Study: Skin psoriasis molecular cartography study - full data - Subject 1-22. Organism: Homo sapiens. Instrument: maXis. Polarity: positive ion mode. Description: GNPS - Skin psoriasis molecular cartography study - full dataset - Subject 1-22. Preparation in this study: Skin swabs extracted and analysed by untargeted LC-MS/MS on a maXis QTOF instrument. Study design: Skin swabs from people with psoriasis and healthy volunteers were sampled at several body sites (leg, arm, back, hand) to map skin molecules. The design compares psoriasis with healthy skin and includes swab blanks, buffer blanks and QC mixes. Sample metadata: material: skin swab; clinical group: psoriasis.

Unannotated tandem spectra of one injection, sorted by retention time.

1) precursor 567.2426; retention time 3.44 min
# Peak m/z,Height
124.0803,4.8
173.0826,5.1
177.1139,3.8
181.0482,100.0
182.0543,7.8
184.0763,3.8
189.1291,14.0
199.0581,16.7
200.0675,4.1
207.1369,14.6
208.1470,4.8
245.0751,4.3
251.0902,4.9
285.1064,5.1
294.1843,4.1
322.8582,4.6
325.0941,7.0
343.1015,39.1
344.1065,6.0
352.1266,3.9
361.1228,4.3
393.0035,4.0

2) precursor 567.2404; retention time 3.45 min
# Peak m/z,Height
95.0936,6.9
157.0972,6.0
177.0477,5.3
181.0497,100.0
182.0514,17.1
183.0523,8.3
189.1307,9.5
199.0595,11.7
207.1358,18.7
253.0907,6.6
291.1025,4.5
323.2294,4.3
325.0932,10.3
343.1048,29.6
344.1089,14.9
355.1104,4.9
361.2000,6.4
363.1482,7.0
370.0951,4.8
437.1578,5.0
531.2357,7.2
565.2931,4.5

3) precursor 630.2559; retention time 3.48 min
# Peak m/z,Height
137.0611,37.6
181.0560,43.6
182.0517,29.3
183.0563,22.6
187.1097,20.2
199.0600,22.6
225.0739,18.8
266.1448,24.0
268.0802,100.0
276.1133,19.9
280.1012,21.6
333.1024,30.3
337.1609,25.1
343.1044,33.4
347.1409,18.1
451.1236,18.1
453.1806,31.0
459.1610,24.0
483.2416,17.8
600.0807,20.2
612.7634,17.8
630.2512,46.3

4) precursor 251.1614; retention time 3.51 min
# Peak m/z,Height
99.0443,15.5
153.0927,13.7
189.1693,7.3
192.9936,12.1
195.1249,11.9
216.1336,7.1
233.1113,2.5
235.1624,9.6
246.8513,8.2
251.1614,100.0

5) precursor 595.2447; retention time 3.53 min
# Peak m/z,Height
123.0423,9.5
145.0889,10.6
151.0383,74.3
152.0456,16.2
169.0530,8.1
177.1038,6.4
235.1332,8.4
247.1338,25.1
265.1430,71.0
266.1454,9.0
267.1467,10.2
281.1608,6.5
283.0828,7.3
283.1478,7.8
291.0856,31.4
295.0758,8.4
313.0918,100.0
314.0919,7.5
315.1032,6.4
367.2224,6.5
443.1607,11.5
593.2141,8.4

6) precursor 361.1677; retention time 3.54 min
# Peak m/z,Height
91.0560,49.1
95.0473,49.1
141.0612,63.8
143.1100,53.4
161.1385,56.9
164.0813,44.8
165.0952,50.9
167.0688,100.0
175.0697,63.8
178.0454,55.2
181.0501,85.4
181.0837,91.4
185.1111,46.6
189.0896,59.5
207.1087,47.4
207.1396,60.3
254.1329,62.1
258.0855,44.8
283.1327,48.3
325.1534,50.0
343.1174,59.5
344.1432,54.3

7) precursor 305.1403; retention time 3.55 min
# Peak m/z,Height
121.1030,11.0
179.1065,11.7
210.7678,4.1
220.0255,14.3
223.1320,14.7
247.2413,10.6
252.1650,7.8
269.1931,11.5
281.0650,9.2
289.1852,13.8
305.1357,100.0

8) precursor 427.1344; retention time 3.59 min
# Peak m/z,Height
91.0718,16.3
149.0574,13.8
157.0947,13.5
179.1056,19.5
181.0470,40.4
207.0656,14.3
217.1522,15.8
244.9324,21.8
261.1570,12.0
267.1623,13.2
294.0196,17.2
351.1861,11.7
351.2229,14.3
375.1670,12.6
381.2892,16.0
383.2065,12.3
391.1917,14.3
408.2517,13.2
409.2623,12.6
425.2401,59.3
425.2720,24.1
427.1338,100.0

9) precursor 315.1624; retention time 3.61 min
# Peak m/z,Height
111.0520,8.3
127.0754,6.7
159.0610,9.8
161.0974,7.3
163.0743,6.6
166.0707,7.1
188.0999,6.4
189.0869,6.5
210.0893,7.0
211.0724,16.4
212.0755,6.4
225.0872,9.7
237.0960,8.3
242.0795,7.5
253.0663,6.2
253.1610,9.4
254.1196,6.6
261.1811,6.3
279.1354,100.0
280.1367,33.6
295.1661,10.5
297.1490,26.6

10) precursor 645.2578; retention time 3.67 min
# Peak m/z,Height
107.0494,12.7
121.0292,40.8
122.0322,28.8
125.0639,18.9
131.0499,12.9
137.0554,23.0
163.0810,16.1
166.0989,17.1
177.1591,14.3
181.0428,15.7
253.1052,12.4
265.0816,30.2
266.0764,27.0
283.0853,100.0
300.1059,14.3
303.0897,18.2
327.1570,35.0
329.1049,13.1
345.1906,12.4
403.2123,17.7
490.9583,12.9
643.2631,35.9

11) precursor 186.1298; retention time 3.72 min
# Peak m/z,Height
99.0604,11.6
103.0539,10.9
149.0274,17.8
162.9522,9.3
163.0032,5.7
163.1141,96.8
181.1209,18.9
186.1287,100.0

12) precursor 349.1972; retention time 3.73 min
# Peak m/z,Height
97.0618,7.9
99.0421,10.7
117.0569,7.3
127.0784,6.4
167.0705,5.8
179.0644,5.0
193.0712,5.3
205.0247,5.4
207.0993,4.7
233.0907,6.8
249.1087,5.4
276.0233,5.4
295.1930,6.2
313.2109,7.3
319.1601,4.5
324.0686,3.5
331.0973,4.4
333.2032,9.3
347.1431,6.3
347.1928,12.5
347.2487,2.5
349.1990,100.0
